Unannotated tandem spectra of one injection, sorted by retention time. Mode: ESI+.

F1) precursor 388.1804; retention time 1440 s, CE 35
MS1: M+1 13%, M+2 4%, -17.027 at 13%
{"MZ": [144.9391, 162.8951, 182.0117, 208.7996, 226.1953, 325.0083, 369.1898, 378.9278],
 "RelativeIntensity": [7, 20, 3, 100, 7, 49, 3, 3]}

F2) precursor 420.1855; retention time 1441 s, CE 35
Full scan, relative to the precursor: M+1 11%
{"MZ": [135.9951, 165.0614, 182.0797],
 "RelativeIntensity": [6, 14, 100]}

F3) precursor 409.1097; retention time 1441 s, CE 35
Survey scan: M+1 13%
{"MZ": [211.0116, 212.0356, 261.0765, 289.1111, 291.0089, 304.1145, 334.0961, 346.8383, 373.1588, 391.1367],
 "RelativeIntensity": [18, 18, 11, 13, 80, 65, 74, 10, 20, 100]}

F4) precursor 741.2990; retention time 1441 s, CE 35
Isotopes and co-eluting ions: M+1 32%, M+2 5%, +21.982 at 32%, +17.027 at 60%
{"MZ": [411.3785, 532.8206, 545.0666, 559.0955, 570.5037, 576.9479, 607.1535, 653.2599, 679.1747, 695.1230],
 "RelativeIntensity": [31, 32, 84, 32, 82, 28, 28, 57, 58, 100]}

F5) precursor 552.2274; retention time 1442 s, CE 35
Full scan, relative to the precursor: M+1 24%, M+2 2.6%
{"MZ": [165.0331, 182.0515],
 "RelativeIntensity": [17, 100]}

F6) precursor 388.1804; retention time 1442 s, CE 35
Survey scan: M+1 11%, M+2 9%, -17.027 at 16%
{"MZ": [144.9297, 162.8502, 182.0798, 208.7659, 226.1113, 252.1622, 324.9909, 370.6689],
 "RelativeIntensity": [8, 22, 2, 100, 5, 3, 53, 49]}

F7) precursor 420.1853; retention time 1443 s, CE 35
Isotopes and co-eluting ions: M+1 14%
{"MZ": [136.0652, 165.0511, 181.9809, 375.3242],
 "RelativeIntensity": [6, 13, 100, 2]}

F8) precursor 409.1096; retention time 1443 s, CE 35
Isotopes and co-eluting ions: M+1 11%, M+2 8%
{"MZ": [204.2153, 211.0756, 212.1415, 246.9372, 291.1197, 304.1341, 304.8575, 334.0324, 347.1576, 391.2323],
 "RelativeIntensity": [22, 37, 16, 17, 100, 31, 16, 100, 32, 51]}

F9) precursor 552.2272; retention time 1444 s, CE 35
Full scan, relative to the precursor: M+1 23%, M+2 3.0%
{"MZ": [165.0167, 182.0573, 238.9225, 370.9537],
 "RelativeIntensity": [17, 100, 3, 4]}

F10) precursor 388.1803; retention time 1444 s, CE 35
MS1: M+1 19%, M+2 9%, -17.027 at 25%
{"MZ": [144.9714, 162.8976, 208.9820, 226.1082, 252.0688, 324.3739, 324.9755, 369.2865, 370.2855, 370.9309],
 "RelativeIntensity": [7, 18, 100, 7, 5, 10, 44, 11, 33, 41]}

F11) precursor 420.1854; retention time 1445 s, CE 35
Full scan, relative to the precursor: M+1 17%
{"MZ": [136.0655, 147.1113, 165.0609, 182.0781, 401.2079],
 "RelativeIntensity": [6, 2, 16, 100, 2]}

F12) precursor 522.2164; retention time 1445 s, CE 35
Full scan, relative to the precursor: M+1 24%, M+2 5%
{"MZ": [165.0232, 182.0290, 314.2581, 372.3712, 390.1721],
 "RelativeIntensity": [19, 100, 3, 3, 12]}

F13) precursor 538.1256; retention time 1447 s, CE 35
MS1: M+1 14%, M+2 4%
{"MZ": [231.1137, 306.0025, 317.1638, 334.0245, 409.0966, 520.2068],
 "RelativeIntensity": [7, 10, 5, 100, 72, 11]}

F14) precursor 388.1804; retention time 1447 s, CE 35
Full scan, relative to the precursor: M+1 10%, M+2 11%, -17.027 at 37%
{"MZ": [145.0468, 162.9143, 182.0144, 208.7967, 226.1682, 252.2793, 325.0915, 341.8516, 370.3191, 371.1351],
 "RelativeIntensity": [7, 18, 4, 100, 9, 9, 47, 4, 50, 15]}

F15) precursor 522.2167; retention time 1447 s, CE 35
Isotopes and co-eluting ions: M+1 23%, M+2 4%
{"MZ": [164.9815, 182.0229, 314.0949, 390.2475, 504.4367],
 "RelativeIntensity": [15, 100, 2, 16, 5]}

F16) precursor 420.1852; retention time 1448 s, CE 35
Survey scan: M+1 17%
{"MZ": [136.0668, 165.0145, 170.1634, 181.9731, 375.2123, 401.1623, 402.2879],
 "RelativeIntensity": [8, 14, 2, 100, 3, 2, 4]}

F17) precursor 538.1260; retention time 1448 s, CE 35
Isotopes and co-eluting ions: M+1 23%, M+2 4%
{"MZ": [231.0496, 306.1292, 317.0499, 334.0504, 409.0916, 520.2480],
 "RelativeIntensity": [7, 10, 6, 100, 75, 14]}

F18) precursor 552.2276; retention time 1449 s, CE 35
{"MZ": [165.0131, 182.0298, 208.9577, 238.9784, 294.9770, 370.8198, 534.3713],
 "RelativeIntensity": [15, 100, 3, 9, 4, 5, 3]}

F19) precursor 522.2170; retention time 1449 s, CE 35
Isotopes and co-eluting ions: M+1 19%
{"MZ": [165.0040, 181.9991, 314.1209, 372.4062, 388.3416, 390.2037, 462.7304, 504.4163],
 "RelativeIntensity": [17, 100, 5, 4, 2, 19, 3, 3]}

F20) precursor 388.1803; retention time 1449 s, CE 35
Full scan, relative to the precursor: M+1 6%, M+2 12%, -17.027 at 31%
{"MZ": [144.9933, 162.8899, 182.1316, 208.8089, 226.1987, 252.2046, 325.0847, 352.2989, 369.6963, 371.2462],
 "RelativeIntensity": [14, 26, 12, 100, 7, 6, 50, 9, 20, 9]}

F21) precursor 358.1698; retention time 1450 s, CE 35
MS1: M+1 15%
{"MZ": [110.0326, 150.9733, 196.1191, 208.8111, 258.2866, 259.0094, 272.0831, 294.8616, 312.7994, 340.6525],
 "RelativeIntensity": [13, 100, 6, 16, 12, 14, 4, 91, 20, 90]}

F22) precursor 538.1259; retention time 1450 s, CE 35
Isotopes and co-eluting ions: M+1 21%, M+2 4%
{"MZ": [231.0520, 306.0920, 317.0231, 334.0505, 409.1831, 520.2424],
 "RelativeIntensity": [6, 11, 5, 100, 71, 13]}

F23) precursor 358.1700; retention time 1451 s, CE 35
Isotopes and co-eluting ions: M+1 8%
{"MZ": [110.0433, 151.0966, 196.1387, 208.8019, 258.2244, 258.9771, 295.1695, 313.0231, 340.1009, 340.7724],
 "RelativeIntensity": [15, 100, 11, 14, 9, 17, 59, 13, 8, 71]}

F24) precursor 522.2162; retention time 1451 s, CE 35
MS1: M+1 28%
{"MZ": [165.0417, 182.0256, 313.9372, 389.6533, 390.3445, 404.2093, 417.9728, 475.9749, 504.1370, 513.4969],
 "RelativeIntensity": [19, 100, 3, 3, 14, 3, 3, 3, 4, 5]}

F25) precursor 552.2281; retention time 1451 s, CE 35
{"MZ": [165.0070, 182.0869, 209.0455, 239.1567, 324.9827, 370.7424, 418.1531, 434.0676, 443.1616, 485.9169],
 "RelativeIntensity": [14, 100, 6, 10, 6, 3, 4, 4, 3, 3]}

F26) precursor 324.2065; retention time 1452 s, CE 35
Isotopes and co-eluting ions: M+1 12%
{"MZ": [212.0800, 268.1641],
 "RelativeIntensity": [3, 100]}

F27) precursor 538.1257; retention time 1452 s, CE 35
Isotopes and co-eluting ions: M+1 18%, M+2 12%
{"MZ": [231.1584, 306.1248, 317.1023, 334.0415, 409.1641, 520.2394],
 "RelativeIntensity": [6, 12, 4, 100, 73, 11]}

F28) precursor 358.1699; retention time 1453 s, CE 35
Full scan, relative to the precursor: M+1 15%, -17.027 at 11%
{"MZ": [110.0308, 151.0217, 178.0122, 196.0560, 208.8333, 258.7388, 294.2496, 294.9560, 312.9028, 340.7664],
 "RelativeIntensity": [15, 100, 9, 26, 12, 15, 12, 65, 17, 62]}

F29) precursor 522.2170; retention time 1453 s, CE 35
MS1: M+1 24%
{"MZ": [164.9065, 182.1035, 332.2009, 343.1138, 372.0948, 390.2442, 403.9270, 478.0558, 509.4252, 513.4575],
 "RelativeIntensity": [19, 100, 3, 3, 4, 14, 2, 3, 3, 3]}

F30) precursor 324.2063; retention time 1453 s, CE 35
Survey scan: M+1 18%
{"MZ": [212.1624, 268.1516],
 "RelativeIntensity": [3, 100]}

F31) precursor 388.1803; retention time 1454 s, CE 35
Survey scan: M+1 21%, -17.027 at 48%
{"MZ": [144.9628, 162.8798, 207.9285, 208.9618, 226.1607, 252.1855, 324.9594, 370.1035, 371.0540, 378.9156],
 "RelativeIntensity": [12, 11, 15, 100, 20, 12, 51, 70, 39, 26]}

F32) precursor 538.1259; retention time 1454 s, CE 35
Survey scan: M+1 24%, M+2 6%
{"MZ": [231.0400, 306.1237, 317.1823, 334.0314, 409.1820, 520.1971],
 "RelativeIntensity": [6, 12, 4, 100, 69, 12]}

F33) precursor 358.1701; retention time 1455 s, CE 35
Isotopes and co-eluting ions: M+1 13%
{"MZ": [109.9791, 150.9962, 178.0324, 196.1296, 208.8581, 258.8987, 295.0189, 313.0239, 339.8285, 340.7273],
 "RelativeIntensity": [11, 100, 13, 42, 12, 20, 60, 11, 14, 58]}

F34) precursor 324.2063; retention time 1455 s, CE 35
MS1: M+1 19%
{"MZ": [212.1678, 268.1690],
 "RelativeIntensity": [3, 100]}

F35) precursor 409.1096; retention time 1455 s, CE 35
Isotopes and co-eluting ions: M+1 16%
{"MZ": [211.0997, 212.0462, 277.1781, 277.8209, 334.1077, 362.9900, 364.1556, 373.1314, 390.4722, 391.2154],
 "RelativeIntensity": [17, 20, 21, 15, 100, 37, 19, 15, 16, 48]}

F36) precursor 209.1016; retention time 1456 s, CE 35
{"MZ": [121.0345, 125.0104, 145.0234, 162.9987, 167.1668, 168.0170, 181.0869, 191.0706, 192.0134, 193.0659],
 "RelativeIntensity": [5, 5, 15, 100, 15, 32, 25, 56, 22, 19]}

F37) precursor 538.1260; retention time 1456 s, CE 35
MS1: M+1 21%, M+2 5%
{"MZ": [231.0824, 306.1531, 317.0199, 334.0366, 409.0778, 520.2762],
 "RelativeIntensity": [6, 11, 4, 100, 66, 11]}

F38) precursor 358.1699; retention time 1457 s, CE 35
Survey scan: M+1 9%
{"MZ": [110.0182, 151.0400, 178.0417, 196.1496, 208.8274, 258.7269, 295.0185, 313.0975, 339.9935, 340.7122],
 "RelativeIntensity": [8, 100, 12, 42, 14, 21, 65, 9, 7, 54]}

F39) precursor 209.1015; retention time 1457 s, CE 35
{"MZ": [124.8983, 144.8880, 162.8850, 166.9886, 167.9923, 177.0234, 181.0398, 191.0374, 192.1079, 193.0659],
 "RelativeIntensity": [5, 8, 100, 9, 28, 7, 22, 52, 21, 11]}

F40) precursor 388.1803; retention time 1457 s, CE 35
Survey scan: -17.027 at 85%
{"MZ": [163.1033, 208.2004, 208.8932, 225.2265, 226.1310, 284.0931, 288.9442, 324.9231, 342.0258, 378.6847],
 "RelativeIntensity": [13, 13, 100, 12, 21, 11, 11, 91, 20, 26]}

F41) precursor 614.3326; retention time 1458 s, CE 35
{"MZ": [273.9592, 427.0428, 433.1498, 452.0409, 469.3879, 484.4358, 485.4351, 521.9199, 532.9271, 596.0765],
 "RelativeIntensity": [29, 83, 45, 34, 34, 32, 33, 36, 42, 100]}

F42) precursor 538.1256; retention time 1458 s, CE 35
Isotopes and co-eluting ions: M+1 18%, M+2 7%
{"MZ": [231.0428, 306.1298, 317.0720, 334.0502, 409.1039, 520.2070],
 "RelativeIntensity": [7, 12, 5, 100, 76, 12]}

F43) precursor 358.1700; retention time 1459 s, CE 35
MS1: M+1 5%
{"MZ": [151.1244, 178.0945, 196.1269, 208.7875, 258.8730, 294.2332, 295.0295, 312.2253, 312.9298, 339.7292],
 "RelativeIntensity": [100, 10, 42, 12, 17, 6, 53, 7, 14, 12]}

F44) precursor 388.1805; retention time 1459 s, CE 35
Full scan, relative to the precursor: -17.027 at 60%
{"MZ": [145.0523, 163.0775, 208.8622, 226.0198, 324.9522, 352.2852, 370.1354, 371.1378, 379.1986, 381.0204],
 "RelativeIntensity": [14, 20, 97, 28, 47, 22, 89, 100, 46, 17]}

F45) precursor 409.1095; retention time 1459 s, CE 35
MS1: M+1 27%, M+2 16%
{"MZ": [211.1375, 212.1111, 246.1244, 277.0357, 277.9167, 334.1700, 364.1662, 385.9941, 390.1649, 391.2525],
 "RelativeIntensity": [51, 25, 14, 19, 19, 100, 11, 12, 12, 52]}

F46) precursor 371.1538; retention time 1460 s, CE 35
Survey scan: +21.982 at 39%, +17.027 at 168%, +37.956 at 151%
{"MZ": [203.1018, 208.9361, 237.0701, 238.8874, 281.0058, 294.8128, 309.2169, 327.0354, 352.3823, 353.1300],
 "RelativeIntensity": [36, 63, 26, 45, 15, 19, 23, 44, 26, 100]}

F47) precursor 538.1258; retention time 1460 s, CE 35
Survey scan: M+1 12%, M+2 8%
{"MZ": [231.1192, 306.0485, 317.1363, 334.0361, 409.0683, 520.3165],
 "RelativeIntensity": [7, 12, 5, 100, 70, 10]}

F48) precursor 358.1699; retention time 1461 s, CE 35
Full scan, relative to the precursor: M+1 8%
{"MZ": [151.0643, 178.1183, 196.0641, 208.7810, 259.0921, 294.3242, 294.9670, 312.9902, 339.8970, 340.7379],
 "RelativeIntensity": [100, 8, 24, 9, 9, 9, 48, 14, 8, 44]}

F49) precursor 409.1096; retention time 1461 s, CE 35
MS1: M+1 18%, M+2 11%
{"MZ": [211.0686, 212.0223, 246.0542, 261.0482, 278.1247, 288.8467, 334.0606, 363.0300, 390.4768, 391.3203],
 "RelativeIntensity": [61, 18, 20, 20, 33, 13, 100, 14, 19, 61]}

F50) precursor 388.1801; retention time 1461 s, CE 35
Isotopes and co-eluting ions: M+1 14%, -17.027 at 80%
{"MZ": [162.8921, 208.9461, 225.9905, 239.0638, 324.9524, 343.0436, 352.2637, 370.0360, 370.9733, 378.8044],
 "RelativeIntensity": [13, 71, 29, 13, 100, 14, 19, 78, 71, 27]}

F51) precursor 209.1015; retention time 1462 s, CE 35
{"MZ": [139.0051, 152.9624, 162.8654, 167.1996, 168.0337, 181.0580, 191.0607, 192.1650, 193.1409, 199.9739],
 "RelativeIntensity": [7, 6, 100, 19, 36, 17, 50, 17, 11, 9]}

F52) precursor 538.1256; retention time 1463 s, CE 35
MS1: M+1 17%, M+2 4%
{"MZ": [231.0214, 306.0286, 317.1478, 334.0052, 409.1637, 520.2444],
 "RelativeIntensity": [7, 13, 4, 100, 73, 11]}

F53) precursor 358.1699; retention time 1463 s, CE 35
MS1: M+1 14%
{"MZ": [133.0808, 148.0953, 151.1276, 178.0305, 196.0443, 208.9216, 258.7569, 294.8990, 312.1824, 313.0099],
 "RelativeIntensity": [4, 3, 100, 4, 18, 8, 17, 51, 3, 15]}

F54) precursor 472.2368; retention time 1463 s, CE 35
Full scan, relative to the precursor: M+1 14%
{"MZ": [258.8334, 263.9611, 294.9503, 339.9172, 357.1299, 360.7923, 379.6986, 425.8730, 454.2417, 463.8849],
 "RelativeIntensity": [42, 100, 77, 43, 15, 18, 19, 91, 84, 21]}

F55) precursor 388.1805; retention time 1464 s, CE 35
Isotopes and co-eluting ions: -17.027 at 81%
{"MZ": [120.9202, 138.0817, 145.0564, 208.9234, 226.1158, 324.9586, 352.2371, 369.9687, 370.8496, 378.8236],
 "RelativeIntensity": [17, 16, 18, 78, 17, 100, 13, 43, 83, 39]}

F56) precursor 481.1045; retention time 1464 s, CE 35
{"MZ": [305.1791, 335.0240, 352.1667, 463.1555],
 "RelativeIntensity": [2, 2, 100, 9]}

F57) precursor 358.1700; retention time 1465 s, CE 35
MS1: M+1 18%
{"MZ": [148.1140, 150.9875, 160.0270, 178.0512, 196.0867, 258.8371, 295.0900, 312.8887, 339.7694, 341.0556],
 "RelativeIntensity": [7, 100, 6, 14, 19, 16, 40, 17, 13, 14]}

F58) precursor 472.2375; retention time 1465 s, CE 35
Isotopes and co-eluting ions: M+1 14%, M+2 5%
{"MZ": [174.1549, 264.1232, 294.2580, 295.1629, 339.3842, 340.0926, 340.9743, 426.0123, 454.1253, 459.9578],
 "RelativeIntensity": [9, 100, 9, 29, 24, 12, 13, 28, 21, 9]}

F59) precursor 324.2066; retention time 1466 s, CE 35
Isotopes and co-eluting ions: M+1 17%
{"MZ": [212.1271, 268.1642],
 "RelativeIntensity": [3, 100]}

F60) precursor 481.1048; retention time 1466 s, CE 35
{"MZ": [305.2161, 334.1423, 335.1608, 352.1161, 463.1814],
 "RelativeIntensity": [2, 2, 3, 100, 9]}

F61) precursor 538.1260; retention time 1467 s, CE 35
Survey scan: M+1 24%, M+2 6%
{"MZ": [231.0553, 306.1285, 317.1557, 334.0435, 409.1769, 520.2887],
 "RelativeIntensity": [8, 11, 6, 100, 70, 11]}

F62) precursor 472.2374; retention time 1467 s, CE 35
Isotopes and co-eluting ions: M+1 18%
{"MZ": [173.9846, 258.9628, 263.9874, 294.9221, 338.1779, 340.8584, 368.1503, 426.2886, 435.0239, 453.9885],
 "RelativeIntensity": [11, 8, 100, 37, 8, 13, 11, 9, 9, 21]}

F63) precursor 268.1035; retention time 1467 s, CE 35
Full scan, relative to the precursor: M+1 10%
{"MZ": [136.0296],
 "RelativeIntensity": [100]}

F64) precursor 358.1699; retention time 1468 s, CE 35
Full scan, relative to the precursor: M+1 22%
{"MZ": [148.0537, 151.0360, 160.0567, 178.1063, 196.0426, 294.2192, 295.0252, 312.7797, 340.3493, 340.9809],
 "RelativeIntensity": [11, 100, 11, 19, 22, 9, 42, 15, 41, 13]}

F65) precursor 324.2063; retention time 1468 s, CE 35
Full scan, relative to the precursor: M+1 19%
{"MZ": [212.0688, 268.1545],
 "RelativeIntensity": [3, 100]}

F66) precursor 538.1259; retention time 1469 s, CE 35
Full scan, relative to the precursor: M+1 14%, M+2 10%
{"MZ": [231.1417, 306.1689, 317.1824, 334.0328, 409.0890, 520.2182],
 "RelativeIntensity": [6, 11, 4, 100, 71, 11]}

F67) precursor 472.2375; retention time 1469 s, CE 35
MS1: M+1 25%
{"MZ": [245.1875, 258.2014, 258.9329, 264.1844, 295.0512, 339.9770, 368.0560, 426.2303, 436.0802, 454.0758],
 "RelativeIntensity": [13, 9, 9, 100, 29, 13, 10, 26, 8, 14]}

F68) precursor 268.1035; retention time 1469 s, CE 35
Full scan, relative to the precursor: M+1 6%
{"MZ": [135.9492],
 "RelativeIntensity": [100]}

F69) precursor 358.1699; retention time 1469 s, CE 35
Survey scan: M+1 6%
{"MZ": [147.9926, 151.1367, 160.0722, 178.0530, 196.1532, 258.7870, 295.0118, 313.0180, 340.3154, 341.0286],
 "RelativeIntensity": [10, 100, 14, 24, 29, 23, 53, 14, 44, 21]}

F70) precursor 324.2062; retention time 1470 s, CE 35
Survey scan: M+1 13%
{"MZ": [212.0775, 268.1603],
 "RelativeIntensity": [4, 100]}

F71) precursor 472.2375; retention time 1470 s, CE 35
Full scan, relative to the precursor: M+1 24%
{"MZ": [174.1245, 245.0486, 258.1239, 259.0174, 264.2373, 294.9042, 339.7308, 340.9453, 426.4406, 454.2988],
 "RelativeIntensity": [17, 22, 24, 25, 100, 73, 56, 26, 18, 27]}

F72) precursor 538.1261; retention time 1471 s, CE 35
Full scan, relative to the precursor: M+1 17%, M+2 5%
{"MZ": [231.0055, 306.0602, 316.9790, 334.0511, 409.0653, 520.1841],
 "RelativeIntensity": [7, 12, 5, 100, 77, 12]}

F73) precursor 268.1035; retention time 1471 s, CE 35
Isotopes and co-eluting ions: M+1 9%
{"MZ": [135.9593],
 "RelativeIntensity": [100]}

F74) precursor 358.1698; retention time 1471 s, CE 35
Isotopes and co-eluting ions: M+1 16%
{"MZ": [148.0358, 151.0056, 160.0910, 178.0729, 196.1242, 208.7573, 258.7726, 294.9967, 313.0021, 339.8343],
 "RelativeIntensity": [8, 100, 6, 11, 16, 5, 18, 45, 15, 12]}

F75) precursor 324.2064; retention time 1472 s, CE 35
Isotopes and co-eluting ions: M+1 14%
{"MZ": [212.1225, 268.1503],
 "RelativeIntensity": [3, 100]}

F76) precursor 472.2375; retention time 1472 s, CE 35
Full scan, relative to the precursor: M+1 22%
{"MZ": [174.1502, 245.0803, 264.0565, 295.0103, 339.7687, 358.3481, 368.1206, 425.0836, 426.0304, 454.1052],
 "RelativeIntensity": [22, 51, 100, 32, 11, 27, 11, 13, 19, 14]}

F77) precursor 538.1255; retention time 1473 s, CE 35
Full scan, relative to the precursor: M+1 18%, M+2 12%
{"MZ": [231.0395, 306.0294, 317.0349, 334.0137, 409.1066, 520.2949],
 "RelativeIntensity": [7, 12, 5, 100, 75, 11]}

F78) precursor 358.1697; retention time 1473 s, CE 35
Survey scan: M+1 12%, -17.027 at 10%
{"MZ": [151.0622, 160.0076, 178.0917, 196.1482, 208.8964, 258.9012, 294.8413, 312.9745, 340.0222, 340.6807],
 "RelativeIntensity": [100, 8, 10, 10, 9, 22, 65, 15, 17, 49]}

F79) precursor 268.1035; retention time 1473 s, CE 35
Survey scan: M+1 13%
{"MZ": [135.9815],
 "RelativeIntensity": [100]}

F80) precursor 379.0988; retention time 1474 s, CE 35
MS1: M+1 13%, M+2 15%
{"MZ": [137.0045, 181.0387, 182.0438, 216.0336, 232.1726, 319.0692, 333.3627, 343.1398, 360.3826, 361.2463],
 "RelativeIntensity": [16, 100, 12, 7, 7, 7, 7, 6, 27, 43]}

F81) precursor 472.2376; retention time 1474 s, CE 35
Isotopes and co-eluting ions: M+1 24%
{"MZ": [174.0972, 245.1684, 258.8051, 264.0264, 295.1819, 339.9201, 358.2740, 425.0330, 426.1358, 454.3296],
 "RelativeIntensity": [9, 57, 16, 100, 21, 12, 46, 12, 14, 10]}

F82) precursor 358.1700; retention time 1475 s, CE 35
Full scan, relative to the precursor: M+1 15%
{"MZ": [132.9987, 151.0274, 159.9783, 178.0935, 193.9937, 196.1278, 208.7879, 295.1049, 312.9839, 349.8230],
 "RelativeIntensity": [5, 100, 4, 7, 5, 6, 8, 54, 15, 4]}

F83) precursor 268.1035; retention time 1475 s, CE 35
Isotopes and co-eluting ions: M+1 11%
{"MZ": [135.9785, 212.0314],
 "RelativeIntensity": [100, 3]}

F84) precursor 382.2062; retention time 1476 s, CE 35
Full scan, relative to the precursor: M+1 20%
{"MZ": [132.0869, 202.9147, 213.1804, 220.1246, 250.9612, 336.1846, 340.7521, 354.3514, 364.1982, 373.4456],
 "RelativeIntensity": [100, 3, 4, 4, 4, 6, 3, 4, 9, 3]}

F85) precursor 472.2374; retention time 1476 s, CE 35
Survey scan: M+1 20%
{"MZ": [245.1479, 246.1837, 264.0666, 294.8866, 339.4119, 358.1375, 359.1876, 425.1215, 426.0443, 453.1325],
 "RelativeIntensity": [100, 16, 60, 28, 9, 45, 10, 23, 13, 11]}

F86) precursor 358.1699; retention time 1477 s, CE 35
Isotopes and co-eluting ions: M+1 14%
{"MZ": [132.9429, 150.9901, 196.1295, 208.9860, 258.9868, 294.1770, 294.9033, 312.8244, 339.6889, 340.6893],
 "RelativeIntensity": [5, 100, 7, 7, 18, 11, 64, 21, 12, 52]}

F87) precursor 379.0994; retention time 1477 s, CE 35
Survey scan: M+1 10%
{"MZ": [180.8739, 182.0354, 247.1305, 332.1399, 333.1295, 335.1665, 348.9964, 360.1583, 361.1323, 370.6830],
 "RelativeIntensity": [99, 17, 24, 16, 34, 18, 18, 42, 100, 15]}

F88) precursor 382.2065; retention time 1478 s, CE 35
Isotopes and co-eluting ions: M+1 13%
{"MZ": [132.0815, 213.0757, 220.0108, 235.1315, 250.8858, 335.6934, 336.3624, 338.1964, 354.2701, 364.2601],
 "RelativeIntensity": [100, 8, 3, 6, 4, 3, 4, 3, 4, 15]}

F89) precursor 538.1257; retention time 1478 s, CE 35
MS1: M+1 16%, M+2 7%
{"MZ": [231.1391, 306.0544, 317.0477, 334.0467, 409.0789, 520.2484],
 "RelativeIntensity": [6, 12, 5, 100, 74, 13]}

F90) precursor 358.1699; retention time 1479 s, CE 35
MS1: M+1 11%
{"MZ": [133.0876, 151.1116, 196.0603, 208.9901, 258.7554, 294.9339, 312.3745, 313.0890, 339.2833, 340.7283],
 "RelativeIntensity": [6, 100, 4, 8, 24, 74, 6, 12, 9, 58]}

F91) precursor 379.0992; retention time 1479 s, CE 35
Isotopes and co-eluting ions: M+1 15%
{"MZ": [180.9500, 216.1863, 247.1182, 277.0600, 288.8637, 335.2289, 343.0938, 360.1813, 361.0761, 370.2534],
 "RelativeIntensity": [75, 19, 15, 12, 24, 24, 13, 25, 100, 11]}

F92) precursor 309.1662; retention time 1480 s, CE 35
{"MZ": [172.0520, 220.9676, 224.1092, 250.1883, 263.1055, 291.1161, 292.1891],
 "RelativeIntensity": [3, 2, 100, 5, 4, 6, 3]}

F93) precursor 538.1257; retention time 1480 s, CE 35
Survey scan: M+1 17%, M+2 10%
{"MZ": [231.1064, 306.1125, 317.1462, 334.0247, 409.0660, 520.3015],
 "RelativeIntensity": [8, 12, 5, 100, 74, 11]}

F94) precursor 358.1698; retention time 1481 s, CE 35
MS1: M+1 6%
{"MZ": [115.0130, 150.1660, 151.0932, 208.8579, 241.0331, 294.8935, 312.2015, 313.0010, 339.9222, 340.8101],
 "RelativeIntensity": [5, 7, 100, 8, 3, 75, 3, 15, 21, 45]}

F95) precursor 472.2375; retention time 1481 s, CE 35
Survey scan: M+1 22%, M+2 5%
{"MZ": [245.1429, 246.1050, 258.8331, 264.0617, 294.7488, 340.0343, 358.3386, 426.1456, 454.1951, 458.3745],
 "RelativeIntensity": [100, 11, 12, 81, 16, 16, 26, 19, 18, 9]}

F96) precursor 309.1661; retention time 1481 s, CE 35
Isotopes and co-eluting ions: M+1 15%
{"MZ": [179.0019, 203.0520, 224.1090, 250.0633, 262.9817, 291.1165, 292.1328],
 "RelativeIntensity": [5, 2, 100, 6, 7, 8, 3]}

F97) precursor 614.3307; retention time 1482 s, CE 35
{"MZ": [362.1808, 363.1563, 406.0560, 411.1965, 431.9595, 565.0189, 568.1136, 569.5938, 578.3388, 596.2050],
 "RelativeIntensity": [28, 22, 33, 22, 23, 28, 27, 47, 39, 100]}

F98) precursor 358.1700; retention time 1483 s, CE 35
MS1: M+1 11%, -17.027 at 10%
{"MZ": [114.8638, 132.8902, 150.9946, 208.8175, 258.2171, 258.8914, 294.8850, 312.9597, 340.1097, 340.7128],
 "RelativeIntensity": [7, 5, 100, 13, 8, 24, 95, 18, 10, 69]}

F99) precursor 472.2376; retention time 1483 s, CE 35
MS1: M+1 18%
{"MZ": [245.1506, 246.0630, 264.1358, 340.1951, 357.9992, 359.7357, 368.0155, 426.2096, 453.3875, 454.2880],
 "RelativeIntensity": [85, 23, 100, 36, 71, 38, 44, 56, 34, 47]}

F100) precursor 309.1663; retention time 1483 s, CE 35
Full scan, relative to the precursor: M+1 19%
{"MZ": [172.0276, 179.0087, 203.0272, 221.0231, 224.1213, 250.1748, 263.1229, 290.1216, 291.0385, 292.2271],
 "RelativeIntensity": [3, 4, 2, 3, 100, 5, 5, 2, 8, 4]}

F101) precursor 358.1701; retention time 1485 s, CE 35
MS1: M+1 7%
{"MZ": [114.9633, 150.9742, 196.0636, 208.9886, 258.1349, 258.9179, 294.8508, 313.1205, 340.1085, 340.7352],
 "RelativeIntensity": [5, 86, 9, 9, 12, 22, 100, 6, 7, 67]}

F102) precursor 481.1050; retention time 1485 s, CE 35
{"MZ": [305.1945, 334.1311, 352.1017, 463.1839],
 "RelativeIntensity": [3, 2, 100, 9]}

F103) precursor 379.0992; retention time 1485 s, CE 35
{"MZ": [181.0515, 231.0328, 288.7072, 314.8240, 332.1125, 333.0914, 334.0232, 335.1653, 360.3838, 361.1670],
 "RelativeIntensity": [24, 10, 11, 11, 15, 16, 12, 21, 56, 100]}

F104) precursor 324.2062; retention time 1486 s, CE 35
{"MZ": [212.0734, 268.1243],
 "RelativeIntensity": [3, 100]}

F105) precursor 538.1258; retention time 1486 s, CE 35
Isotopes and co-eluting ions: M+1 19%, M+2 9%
{"MZ": [231.0846, 306.1486, 317.1273, 334.0427, 409.0656, 520.2244],
 "RelativeIntensity": [7, 14, 5, 100, 74, 12]}

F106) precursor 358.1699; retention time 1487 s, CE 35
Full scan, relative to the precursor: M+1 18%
{"MZ": [114.9119, 151.0304, 196.0825, 208.8142, 258.8239, 294.1592, 294.9176, 313.0068, 340.1716, 340.8043],
 "RelativeIntensity": [7, 67, 19, 12, 35, 11, 100, 8, 47, 41]}

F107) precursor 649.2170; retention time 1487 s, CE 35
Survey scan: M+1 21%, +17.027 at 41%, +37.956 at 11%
{"MZ": [437.0063, 441.1976, 466.2397, 486.9412, 516.2170, 520.3544, 534.3904, 548.4636, 585.3824, 630.3290],
 "RelativeIntensity": [40, 49, 48, 96, 78, 69, 59, 88, 62, 100]}

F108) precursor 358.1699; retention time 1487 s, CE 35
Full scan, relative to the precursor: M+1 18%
{"MZ": [151.1085, 152.0682, 198.1339, 289.0159, 294.2008, 296.1209, 324.8077, 341.3621, 342.2847, 342.9254],
 "RelativeIntensity": [14, 8, 10, 13, 10, 8, 100, 32, 22, 54]}

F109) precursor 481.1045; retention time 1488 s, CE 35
{"MZ": [305.2229, 352.0828, 463.1145],
 "RelativeIntensity": [4, 100, 7]}

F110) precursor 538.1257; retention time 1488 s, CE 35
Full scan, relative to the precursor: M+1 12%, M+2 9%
{"MZ": [231.0598, 306.0674, 317.0695, 334.0388, 409.1050, 520.2277],
 "RelativeIntensity": [6, 12, 5, 100, 72, 11]}

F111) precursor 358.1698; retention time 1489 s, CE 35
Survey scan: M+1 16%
{"MZ": [114.9771, 151.0415, 196.0506, 208.9207, 258.2039, 258.9434, 294.3222, 295.0471, 312.9799, 339.7483],
 "RelativeIntensity": [8, 42, 21, 14, 13, 31, 24, 100, 8, 13]}

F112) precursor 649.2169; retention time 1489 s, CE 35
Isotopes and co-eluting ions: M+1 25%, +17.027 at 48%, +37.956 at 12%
{"MZ": [354.3478, 396.1094, 398.9175, 424.9976, 450.7635, 472.5224, 515.0306, 549.2226, 630.6603, 639.5031],
 "RelativeIntensity": [52, 75, 77, 100, 89, 81, 82, 68, 61, 96]}

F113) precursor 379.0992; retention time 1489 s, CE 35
{"MZ": [247.0291, 277.1906, 285.2246, 291.0789, 317.0135, 332.8845, 334.3118, 360.3010, 361.1310, 369.4053],
 "RelativeIntensity": [13, 12, 15, 13, 25, 33, 16, 14, 100, 22]}

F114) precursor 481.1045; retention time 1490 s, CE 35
{"MZ": [305.2558, 352.1135, 463.2202],
 "RelativeIntensity": [2, 100, 9]}

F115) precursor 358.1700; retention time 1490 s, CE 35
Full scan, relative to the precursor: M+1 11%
{"MZ": [114.9659, 150.0878, 151.0008, 196.1076, 208.8800, 258.7108, 276.7200, 294.1790, 294.9038, 339.8782],
 "RelativeIntensity": [6, 4, 12, 9, 14, 32, 3, 8, 100, 9]}

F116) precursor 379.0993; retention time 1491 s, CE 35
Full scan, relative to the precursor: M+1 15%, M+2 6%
{"MZ": [197.9569, 231.0255, 247.0171, 312.0505, 333.2693, 334.1854, 335.0884, 360.2621, 361.1379, 369.2479],
 "RelativeIntensity": [19, 19, 58, 26, 39, 34, 21, 63, 100, 24]}

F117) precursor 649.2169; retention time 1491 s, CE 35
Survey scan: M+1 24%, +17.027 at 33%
{"MZ": [446.3533, 517.2145, 558.0380, 568.3239, 581.7209, 603.2356, 628.5324, 630.3775, 631.4831, 632.3085],
 "RelativeIntensity": [28, 39, 25, 29, 25, 68, 77, 55, 100, 25]}

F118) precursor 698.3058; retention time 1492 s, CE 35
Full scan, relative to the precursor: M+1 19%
{"MZ": [295.3604, 323.0913, 506.1862, 534.8980, 538.0230, 565.9028, 594.0528, 624.3314, 680.3730, 681.0497],
 "RelativeIntensity": [32, 44, 60, 85, 32, 65, 51, 28, 24, 100]}

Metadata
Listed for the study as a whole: Petroselinum crispum, blank sample
Acquired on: LTQ-FT (Thermo Fisher Scientific)
This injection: organism: Petroselinum crispum; tissue: shoot; treatment: cultivation shelf grown; cultivar: Paramount
Dataset: LC-MS analysis of parsley
Accession: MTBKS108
